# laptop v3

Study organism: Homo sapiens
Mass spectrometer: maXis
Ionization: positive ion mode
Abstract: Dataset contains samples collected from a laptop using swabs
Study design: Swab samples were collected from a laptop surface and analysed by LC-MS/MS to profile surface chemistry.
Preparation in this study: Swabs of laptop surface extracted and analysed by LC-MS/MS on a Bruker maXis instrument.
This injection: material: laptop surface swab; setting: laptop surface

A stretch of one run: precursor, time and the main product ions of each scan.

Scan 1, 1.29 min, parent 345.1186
102.9179 90
105.0338 263
116.9662 88
119.9878 106
120.1425 86
130.0150 100
130.0843 100
142.9775 86
153.0508 102
163.0739 273
164.0902 88
167.0020 130
170.0672 94
173.0233 102
182.9201 98
182.9685 149
183.0984 999
183.1326 106
184.1030 153
185.0793 261
188.9777 102
195.0090 86
202.0724 86
203.0300 120
207.0496 124
211.0980 92
267.1250 88
287.1295 108

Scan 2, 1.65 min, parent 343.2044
66.9488 78
91.9650 119
105.0317 296
110.0748 104
131.1740 84
137.0599 102
147.0389 91
152.9024 74
153.0524 108
155.0788 106
160.0761 76
163.0739 99
165.0939 74
166.0714 99
167.0157 78
169.0263 84
176.1236 119
183.0384 112
183.0991 999
184.1058 160
191.0417 115
204.9689 89
218.0537 80
251.0871 82
255.1302 76
262.0500 110
295.0651 110
341.2809 74

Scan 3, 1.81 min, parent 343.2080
100.9084 66
105.0144 70
105.0345 216
107.0230 58
108.8867 40
135.0281 86
137.0645 60
152.9911 73
153.0475 61
155.0516 66
163.0790 66
165.0955 121
165.1603 58
165.9919 42
168.0375 46
181.0847 52
183.0988 999
184.1039 224
184.1597 48
185.1050 57
187.0798 61
194.9868 40
195.0562 55
195.9904 63
199.0535 43
219.9754 58
223.1187 49
231.1049 61

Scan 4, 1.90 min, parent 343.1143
81.0490 110
105.0316 430
128.9879 118
136.8995 105
137.0601 121
141.0936 126
155.0370 115
157.1064 102
163.0412 99
163.0757 381
170.0934 118
181.0911 107
182.0903 115
183.0991 999
184.0992 193
189.0655 124
212.0065 126
213.1169 110
223.0910 169
225.0749 102
225.1097 166
227.0183 118
228.0892 113
229.0091 148
247.0736 121
266.0378 126
300.0634 124
301.0735 107

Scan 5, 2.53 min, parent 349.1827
95.0142 145
110.0387 359
112.0465 193
114.0806 158
115.0555 131
117.8645 131
124.0533 137
125.0599 997
127.0388 131
139.0394 402
140.0474 137
141.0611 155
152.8947 163
153.0538 999
154.0615 702
155.0316 287
156.8218 139
169.0138 155
170.0557 412
184.0591 161
185.0786 798
191.0796 155
191.1018 147
192.0679 214
291.1154 147
302.2917 171
311.1863 137
349.1810 171

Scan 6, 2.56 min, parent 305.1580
51.8953 140
81.0327 163
91.0557 160
94.0397 511
110.9758 168
115.0642 180
122.0379 480
123.0414 251
127.0504 140
131.0783 143
137.0603 916
138.0646 180
139.0647 214
147.0459 240
151.0735 160
153.0686 280
154.0701 143
154.0923 217
156.1207 146
157.0712 163
158.1047 148
160.0711 148
168.0581 200
169.0634 234
187.0418 143
189.0542 174
242.0850 160
305.1583 999

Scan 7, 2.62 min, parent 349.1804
49.9540 87
103.9149 81
110.0365 280
110.0685 82
111.0442 271
119.0421 82
122.1056 82
125.0597 714
126.0621 181
127.0377 164
137.0575 85
139.0392 375
140.9588 108
151.0380 99
153.0557 942
154.0625 705
155.0324 108
157.0463 88
157.0837 90
164.9023 92
167.0337 92
170.0505 140
170.0671 144
178.0688 87
185.0817 999
186.0822 164
205.1311 120
349.1826 458

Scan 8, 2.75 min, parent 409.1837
63.9232 100
88.0020 106
91.0576 114
109.0299 106
125.0056 110
128.0183 108
136.0586 176
147.0400 124
152.0883 126
184.0703 158
209.0799 214
214.0668 133
234.1500 102
239.1344 120
241.1402 126
243.1141 110
247.0700 112
248.1401 114
252.1273 104
259.0616 104
278.1667 129
296.0120 120
347.1914 104
348.0850 106
348.1943 108
391.1902 259
392.2145 104
409.1818 999

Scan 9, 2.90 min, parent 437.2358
71.8819 45
93.0724 35
116.9468 36
120.0334 41
121.0406 51
123.0452 35
143.0796 43
148.1111 38
151.0341 84
153.0449 69
163.1297 43
183.1254 36
185.1076 35
187.0797 35
194.1212 37
209.0776 61
211.0429 36
225.0386 36
245.0433 38
247.1167 44
251.1257 133
254.1273 38
281.1428 42
291.0411 42
304.0866 50
391.2068 50
435.2210 63
437.2347 999

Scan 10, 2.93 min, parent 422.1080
64.9448 125
106.0288 337
107.0293 130
122.0177 125
124.0382 920
137.0227 999
137.0596 273
139.0717 125
149.0735 125
151.0349 130
164.0480 133
165.1041 125
166.0467 125
167.0728 125
185.0780 125
192.0408 128
195.0951 128
208.0594 128
217.0849 148
228.0972 135
231.9582 133
249.1073 170
265.1364 182
268.0835 758
347.6733 128
365.1818 138
404.0916 172
420.1735 135

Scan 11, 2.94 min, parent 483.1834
86.9586 90
94.9737 108
95.0823 81
122.0392 121
124.0417 86
137.0592 115
142.1204 81
149.0638 81
159.0413 81
184.0740 124
188.0685 86
191.0706 89
204.1754 92
225.0860 81
230.0632 81
237.1027 87
239.1233 108
253.0873 127
265.0866 89
265.1409 157
267.0958 82
267.1195 119
267.1573 124
283.1492 182
296.1537 93
351.1579 101
481.2630 717
483.1846 999

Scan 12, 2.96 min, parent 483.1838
137.0569 104
138.0603 59
168.0503 58
194.0760 90
205.0669 88
205.0862 64
220.1021 58
237.1185 71
239.0903 59
251.1294 156
265.0874 74
267.1535 79
272.1074 60
275.0821 74
281.1408 90
282.1606 65
283.1000 65
283.1494 88
284.1566 86
285.1003 72
295.1140 59
297.1088 87
297.1673 63
323.1348 66
378.1927 63
469.2819 63
481.2605 910
483.1825 999

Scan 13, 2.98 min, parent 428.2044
106.0398 95
109.0257 92
114.8443 95
124.9999 273
136.0791 113
149.1414 104
151.0647 92
161.0562 93
166.0587 99
167.0696 155
169.0313 107
169.0623 139
179.8214 113
184.0737 999
191.1158 92
192.0819 102
201.0922 122
209.1003 99
210.1079 107
224.9759 104
231.0140 100
258.1180 111
262.1045 92
292.1651 104
295.0785 92
296.1931 152
300.9692 97
425.2170 122

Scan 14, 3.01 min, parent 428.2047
92.0527 64
98.9877 108
104.1079 131
107.0539 71
125.0013 227
125.0980 67
126.0393 62
129.0738 70
145.0692 91
154.1254 94
166.0636 124
171.0975 94
172.1297 96
173.0956 100
174.0684 94
184.0737 999
197.0246 63
201.1134 68
215.0370 63
221.1103 120
226.1407 65
227.1157 63
233.1620 66
238.0947 65
245.1434 83
260.0995 66
341.6519 72
351.1225 64

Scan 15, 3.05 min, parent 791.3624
107.0504 49
117.0694 22
161.0964 48
162.1045 39
199.0741 62
211.0753 477
212.0794 85
213.0877 20
223.0759 27
225.0919 177
226.0946 24
237.0912 138
241.0836 102
249.1102 28
253.1224 46
279.1379 999
280.1400 171
281.1474 28
297.1483 214
298.1488 71
315.1520 20

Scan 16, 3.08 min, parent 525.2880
157.0712 24
159.0537 31
162.0572 37
165.0887 26
166.8384 27
169.0608 33
174.0634 38
181.0466 39
187.1179 27
189.0889 72
190.0645 29
199.0815 37
212.8553 27
219.1008 100
242.0788 25
251.1287 32
252.1323 29
267.1559 26
280.1376 46
281.1380 75
283.1542 42
295.1483 31
302.1677 40
320.1010 28
357.1098 25
362.1895 26
379.6988 26
525.2874 999

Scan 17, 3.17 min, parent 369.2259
100.9003 80
118.0676 95
120.0537 131
121.0616 104
136.0473 194
145.0798 107
147.9465 87
148.0506 814
148.0761 104
149.0571 252
162.0679 188
163.1118 80
170.0890 88
175.0735 131
181.0822 108
183.1082 85
200.0364 83
218.1291 999
219.1337 80
236.1394 758
237.1486 150
238.1401 130
316.1983 91
349.1612 85
351.2067 255
367.1741 264
367.2073 232
369.2236 705

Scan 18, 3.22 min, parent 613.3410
120.0466 143
121.0378 143
125.0745 149
129.9787 143
175.0747 143
177.0532 379
181.0488 743
182.0566 174
199.0444 161
247.8457 156
264.0742 166
267.1552 507
271.1571 197
310.1668 202
311.1412 164
313.1451 143
325.1931 172
327.1272 179
351.1728 161
351.2146 207
367.1700 269
367.2054 210
368.1991 151
369.1821 356
369.2268 548
371.1377 182
561.5529 149
613.3367 999

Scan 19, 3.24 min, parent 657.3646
125.0567 42
135.8450 28
137.0614 38
151.0409 101
156.0833 29
181.0485 109
228.1098 25
267.1548 42
268.0748 36
274.0332 25
292.1177 25
295.0787 44
309.1661 28
325.1266 25
341.1986 37
346.1732 26
351.1758 26
367.1740 25
391.1487 25
398.0655 26
411.1991 26
413.1876 35
435.5191 27
443.1705 31
499.2084 25
500.1834 28
596.4601 26
657.3646 999

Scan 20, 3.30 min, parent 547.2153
94.0746 77
109.0661 62
137.0591 114
143.0440 65
163.0789 63
165.0887 95
177.0510 71
178.1216 61
190.0836 59
193.0986 61
228.0886 74
236.1227 64
267.1586 252
268.1587 70
281.1062 65
281.1328 72
291.1241 94
298.1368 63
303.1521 74
305.1378 149
307.1475 92
340.1209 63
363.0528 60
390.6886 66
473.1281 61
533.2103 61
545.2586 65
547.2149 999

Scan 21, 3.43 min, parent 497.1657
137.0567 165
151.0391 327
154.1187 152
157.0289 193
167.0689 132
187.1207 118
190.1235 144
193.0535 160
195.1118 140
211.0874 144
213.0723 175
220.1230 177
230.1235 132
253.1405 122
265.1384 207
271.0937 132
283.1525 154
290.1601 165
295.1445 148
307.1521 889
308.1512 327
309.1583 229
310.1596 128
335.1255 130
379.2070 130
479.2529 124
495.2552 333
497.1669 999

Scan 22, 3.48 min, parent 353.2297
95.0908 103
95.9024 83
98.9110 80
105.0726 118
116.9857 84
121.0620 84
128.0320 83
146.1143 81
148.0388 81
148.0557 86
157.1038 125
161.1019 162
165.0506 114
182.1009 87
187.1166 81
194.1272 94
196.1355 98
223.1312 139
229.1324 84
271.1611 87
293.1789 84
307.1458 83
335.2206 407
335.8297 84
336.2306 170
351.1782 502
351.2116 257
353.2287 999

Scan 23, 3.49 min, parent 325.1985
103.0537 93
105.0683 149
109.0616 102
110.0645 94
114.9769 111
115.0527 91
119.0831 238
122.0640 153
128.0612 157
137.0624 96
140.0456 102
145.0706 106
146.0182 98
147.1449 94
149.0640 94
151.0761 98
175.0408 91
177.0963 91
181.1201 119
182.1143 104
186.0968 96
193.0896 104
196.0102 98
230.0634 119
297.0979 94
323.1480 128
323.1873 204
325.1994 999

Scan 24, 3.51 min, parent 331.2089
107.0567 112
119.0552 125
123.0456 215
127.0595 116
133.0276 110
140.0617 118
152.0572 172
153.0742 181
158.0673 110
162.0903 110
163.0614 118
165.8281 123
168.0514 159
169.0758 127
171.1166 123
183.0734 196
200.0650 118
209.0589 142
225.0532 129
225.0956 110
232.0856 123
237.0484 110
249.1626 138
254.1182 134
293.1113 112
316.1671 112
329.1397 164
331.2082 999

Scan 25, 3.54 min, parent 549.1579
82.9957 170
120.0864 165
121.0662 266
131.0540 205
137.0653 348
149.8783 151
163.0729 266
181.0509 220
181.1306 157
195.0979 157
220.0256 220
220.0462 162
263.1339 247
291.1228 178
307.1914 220
309.1677 226
325.0947 157
325.9939 159
331.1918 199
335.1718 207
337.1972 404
365.1363 295
365.1871 518
367.1830 199
367.2189 223
533.2736 199
547.3160 162
549.1646 999

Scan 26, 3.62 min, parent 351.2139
82.0472 57
93.0568 59
101.1222 58
116.0624 66
117.0684 57
122.0624 61
123.0477 58
127.0704 63
147.0794 87
149.0612 59
157.1059 59
176.1313 57
179.1101 57
192.0763 57
194.1267 56
214.1219 58
217.0885 95
235.0942 163
251.1261 78
252.1940 73
263.1517 76
277.1149 76
293.1738 70
303.7734 58
332.2272 73
333.2045 142
335.1814 57
351.2144 999

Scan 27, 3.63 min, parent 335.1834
103.0550 153
123.0786 158
135.0118 132
145.1037 134
146.1284 145
149.0976 124
155.0564 196
157.0977 140
163.0229 140
173.1277 134
174.0388 148
178.0737 126
181.0596 126
183.0391 150
183.0866 126
188.0873 145
191.0827 140
192.0873 156
205.1167 126
235.0998 145
236.2815 132
241.1481 129
279.1523 145
292.1446 145
315.1776 140
319.1949 169
333.1667 201
335.1818 999

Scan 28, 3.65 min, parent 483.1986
97.0292 72
105.0713 53
135.0812 50
137.0551 52
137.0994 52
153.0653 63
185.0399 90
189.0869 53
211.0988 49
233.0700 66
233.1589 50
234.0646 58
249.0954 49
250.1079 49
250.1394 51
269.1733 49
269.8423 53
300.1212 49
312.1416 50
320.1382 73
321.1465 111
331.1735 50
343.8387 55
391.1604 60
422.1606 53
481.2448 110
481.2743 53
483.1977 999

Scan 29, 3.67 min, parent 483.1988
59.0024 39
66.0472 42
99.0458 38
100.0474 36
107.0910 42
115.0515 43
129.0554 41
132.1300 41
133.0662 97
137.0366 36
144.0567 56
150.0912 43
151.0425 43
185.0378 40
236.0771 40
237.0497 39
237.0903 49
239.1030 39
253.1328 62
277.0829 39
321.1412 50
423.1953 36
463.2815 43
467.2192 38
480.2636 38
481.2387 36
481.2790 141
483.1985 999

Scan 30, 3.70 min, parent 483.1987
75.0074 98
119.0552 96
119.0834 96
149.0566 96
154.0554 99
159.0825 98
160.0511 98
167.0878 179
175.0775 96
192.1318 131
195.1242 142
211.0838 177
235.1462 99
258.0545 98
277.1356 105
281.1311 98
301.1318 101
307.2028 99
309.1349 101
323.1622 98
358.1631 115
379.1955 101
465.2537 126
467.1800 98
481.2433 305
481.2642 225
481.2745 154
483.1993 999

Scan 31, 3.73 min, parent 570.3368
96.0873 98
104.1053 125
119.0853 127
124.9986 143
147.0458 84
161.0939 244
165.0894 90
166.0623 83
176.0470 110
184.0736 999
185.0797 155
223.0949 85
239.1237 98
251.1575 107
253.0853 98
267.1216 82
270.0826 79
335.1802 206
369.1458 90
452.2425 77
453.2289 84
534.3209 103
549.3006 95
552.3116 125
567.3104 130
567.3505 98
568.2661 77
570.3341 88

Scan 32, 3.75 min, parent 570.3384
95.0849 219
109.0257 219
133.0664 204
138.0416 166
159.0862 179
161.0988 236
166.0664 206
184.0724 999
185.0760 191
203.0346 263
219.0206 174
247.1391 211
266.1361 174
291.0919 191
305.1370 425
305.1636 166
321.1574 204
323.1526 191
347.1861 174
352.1179 174
449.2578 209
547.6116 157
551.3173 241
552.3325 191
553.3362 181
567.3018 226
568.3130 189
570.3434 171

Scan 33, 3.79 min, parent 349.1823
103.0535 504
107.0510 658
108.0603 479
109.0631 422
114.9853 447
115.0536 479
116.0634 447
117.0699 504
129.0719 511
130.0807 447
142.1038 463
144.0546 739
145.0647 999
150.0672 438
155.0838 447
161.1295 715
165.0696 431
173.0607 853
182.0712 438
189.8260 414
199.0394 438
216.0381 422
250.0950 495
266.0859 438
277.0842 885
291.1506 731
332.2275 487
347.1816 593

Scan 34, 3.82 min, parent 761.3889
107.0490 220
121.0648 34
123.0434 31
133.0665 26
183.0809 43
189.1275 93
190.1286 32
195.0999 30
197.0606 153
198.0605 32
199.0755 98
211.0761 687
212.0791 109
213.0918 39
225.0909 172
226.0959 49
239.1048 96
240.1099 30
263.1396 58
264.1477 27
281.1533 999
282.1568 245
283.1685 160
284.1736 58
299.1619 27
305.1528 28
347.1787 35
407.1862 32

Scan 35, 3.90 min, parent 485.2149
93.0686 63
98.0642 67
98.9740 99
105.0735 58
107.0490 133
123.0446 62
129.0711 58
133.0389 58
137.0985 71
142.0515 60
143.0891 77
158.9962 103
163.0374 69
167.0721 65
167.0901 66
184.0782 103
189.1295 96
234.0889 66
255.1332 84
263.1163 59
276.1537 62
299.7492 62
303.1132 81
307.1622 68
339.1259 73
340.1538 86
483.1984 82
485.2132 999

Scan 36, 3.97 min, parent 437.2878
74.9538 68
123.0417 105
126.0302 70
128.0609 77
158.1154 70
161.0712 68
164.0721 68
172.0931 71
187.1112 74
209.0780 129
217.1236 115
221.1180 70
231.0785 76
265.1345 115
267.1591 122
269.0684 71
295.9329 69
307.1813 99
349.2153 69
377.2284 93
379.2299 71
399.7251 75
419.2729 133
420.2775 101
420.4582 71
435.2357 471
435.2627 341
437.2860 999

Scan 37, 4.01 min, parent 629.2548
58.0120 143
105.0306 148
105.0678 146
131.0872 204
145.0285 148
149.0578 414
153.0885 217
158.1032 194
167.0722 178
177.0543 275
189.1232 178
191.0729 153
207.0659 166
209.0789 430
259.0963 215
297.1631 204
319.2037 220
323.2525 157
325.1093 153
329.0775 166
333.1707 190
335.2249 162
347.0983 287
347.1612 206
367.2148 153
417.1501 155
503.1088 148
629.2555 999

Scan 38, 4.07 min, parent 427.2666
97.0272 217
97.0652 221
105.0796 244
107.0847 287
108.0582 209
133.0591 201
141.0980 232
147.0844 213
171.0929 256
175.0984 217
180.1096 201
186.1426 217
187.1505 205
192.0737 232
197.0971 201
200.0422 221
207.1410 209
214.0784 201
222.0802 221
244.0970 205
269.1356 205
285.1347 221
356.0432 248
358.2567 201
368.2088 294
383.2913 201
425.2572 561
427.2633 999

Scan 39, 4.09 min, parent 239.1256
65.0250 134
79.9445 136
93.0361 67
95.0920 116
102.8776 116
104.1279 131
105.0335 999
105.0675 116
108.0418 122
109.0549 145
115.0622 73
123.0810 102
128.0251 110
131.0511 73
153.0894 122
162.0573 64
163.0742 296
165.0224 171
167.0390 58
178.0899 157
182.0874 122
187.0419 81
194.1132 145
195.0674 113
207.0211 122
215.1653 125
219.1490 232

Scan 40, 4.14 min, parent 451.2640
109.0606 142
156.9838 109
167.0674 93
195.0968 118
209.1175 93
231.1318 104
251.1248 309
252.1308 110
291.1544 175
292.1634 114
293.1539 128
294.1450 106
309.1692 277
310.1673 142
317.1659 102
334.1746 152
334.2019 96
335.1818 772
336.1839 210
349.1954 192
351.2220 123
377.1976 123
393.2204 98
394.2259 118
433.2512 160
449.2541 216
449.2784 255
451.2693 999

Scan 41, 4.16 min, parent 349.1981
75.9263 89
103.9898 89
108.9737 103
114.0510 107
121.0946 87
125.0410 92
137.0877 82
145.1055 98
149.1243 114
151.0782 80
154.0551 80
154.0823 85
171.0902 87
179.1035 85
182.1568 84
184.0916 89
209.0456 85
221.9438 89
224.1534 84
230.0930 96
241.1079 84
247.1289 133
251.1624 82
257.1700 91
263.1582 94
274.0790 84
347.1799 133
349.1973 999

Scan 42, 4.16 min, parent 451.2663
93.0398 182
105.0681 173
121.0377 277
158.1070 176
197.0970 208
233.1132 182
250.1613 176
251.1241 664
252.1302 222
265.1102 211
265.1393 237
273.1383 185
279.1559 182
280.1533 196
291.1543 228
293.1361 303
309.1681 563
310.1734 211
335.1813 638
349.2018 185
377.2014 240
393.2194 257
432.2909 214
433.2603 644
435.2655 193
448.3142 211
449.2537 424
451.2675 999

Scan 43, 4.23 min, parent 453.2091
47.9409 96
97.0389 102
97.0683 91
119.0862 94
130.9758 93
131.0816 98
133.0985 91
147.0470 94
193.0864 96
196.0543 103
197.1362 114
203.0402 100
203.0798 94
231.0140 96
237.1443 116
243.1285 91
251.1310 119
261.1072 176
269.1631 100
287.9723 98
305.7071 116
307.1830 96
313.0591 109
362.1893 103
367.2249 123
436.1972 93
451.2672 319
453.2100 999

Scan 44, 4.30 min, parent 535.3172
107.0875 123
125.0511 105
137.0621 112
145.0320 155
149.1041 139
163.1119 107
191.1066 204
251.1244 105
277.1394 127
279.1508 144
290.2072 181
292.1564 126
293.1374 154
293.1626 117
309.1639 150
333.1663 114
335.1837 240
375.2151 101
379.2048 107
393.2228 118
394.1867 107
417.2231 108
419.2422 298
519.3118 99
519.3466 118
520.3323 110
533.3095 394
535.3201 999

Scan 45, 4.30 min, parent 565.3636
123.0399 71
139.1162 61
151.0482 78
153.0916 65
233.0861 70
267.1550 68
295.1562 66
309.1704 58
329.1334 59
335.0897 60
336.0988 66
337.1004 61
337.1994 77
339.1058 56
339.1424 63
387.2061 85
407.2366 59
447.2724 58
449.2531 72
449.2828 83
451.2239 74
467.2640 57
550.3170 63
550.3637 59
562.2881 83
562.3297 58
563.3521 903
565.3674 999

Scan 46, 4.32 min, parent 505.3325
91.0557 115
107.0891 77
145.1007 76
155.0689 76
159.0787 77
209.1220 79
211.0806 76
223.1142 105
251.1231 287
252.1438 116
255.1143 75
261.1127 283
265.1382 87
267.1583 245
268.1553 91
284.8260 81
288.9216 75
302.1774 117
303.1503 79
323.1530 84
327.2266 75
392.2017 80
443.2837 147
485.2888 133
487.2640 80
487.3103 96
503.2967 279
505.3317 999

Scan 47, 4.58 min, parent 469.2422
71.9664 91
99.0118 89
99.0474 96
105.0677 101
121.0620 86
123.0766 154
134.1032 155
155.1458 91
158.0714 99
163.1147 172
175.0696 94
179.1158 101
181.0986 173
189.1187 89
211.0911 124
216.2079 92
227.1199 135
236.0893 86
245.1550 87
251.1843 91
257.1035 101
269.1277 119
344.2006 89
381.1833 97
409.2482 92
454.1485 97
467.2692 172
469.2393 999

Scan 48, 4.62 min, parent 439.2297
95.0841 144
107.0847 140
123.0435 148
132.0865 118
143.0868 136
145.1057 185
178.1348 106
194.0825 108
195.0977 150
197.1334 108
201.1095 108
211.0886 179
229.1500 152
243.0945 114
245.0828 112
245.1357 112
255.1549 203
266.2123 126
267.1081 138
301.1314 150
303.1258 116
320.2068 108
365.1396 110
436.2746 528
436.3537 114
437.2382 197
437.2766 185
439.2312 999

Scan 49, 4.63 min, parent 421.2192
92.0069 65
109.1034 83
123.0875 87
130.0761 86
131.0865 128
153.0449 66
167.1082 80
171.1059 79
175.1089 69
178.0923 70
184.0331 69
193.0892 73
197.1306 66
209.1176 69
211.1411 95
241.1469 71
246.1436 76
247.1712 100
250.1425 70
261.1139 82
265.0585 67
267.1560 89
293.1755 97
359.2209 97
361.2331 113
418.2608 102
419.2400 999
421.2162 97

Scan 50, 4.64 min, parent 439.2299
55.0592 139
91.0632 121
95.0848 130
117.0710 146
121.0311 132
124.9076 130
127.0660 128
141.0696 134
146.1019 137
147.0760 125
151.0391 128
156.1006 123
159.1176 166
165.1295 125
179.1032 128
195.0964 246
211.0989 150
225.0904 199
228.0735 146
250.1658 123
253.0664 137
298.0199 128
331.2059 123
334.1692 123
377.2689 152
436.2715 356
437.2525 170
439.2297 999

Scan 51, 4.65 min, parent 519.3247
109.0640 76
139.0950 54
159.1209 66
161.0953 62
167.1184 55
173.0955 68
251.1259 145
274.7873 56
275.1674 53
292.1956 82
293.1381 57
333.1992 62
335.1857 58
343.1916 57
345.1811 59
361.2184 62
417.2570 76
419.2498 58
420.2015 59
461.2862 62
501.2331 85
501.3107 144
502.3067 82
502.3417 57
503.2409 61
503.3295 104
517.3078 227
519.3248 999
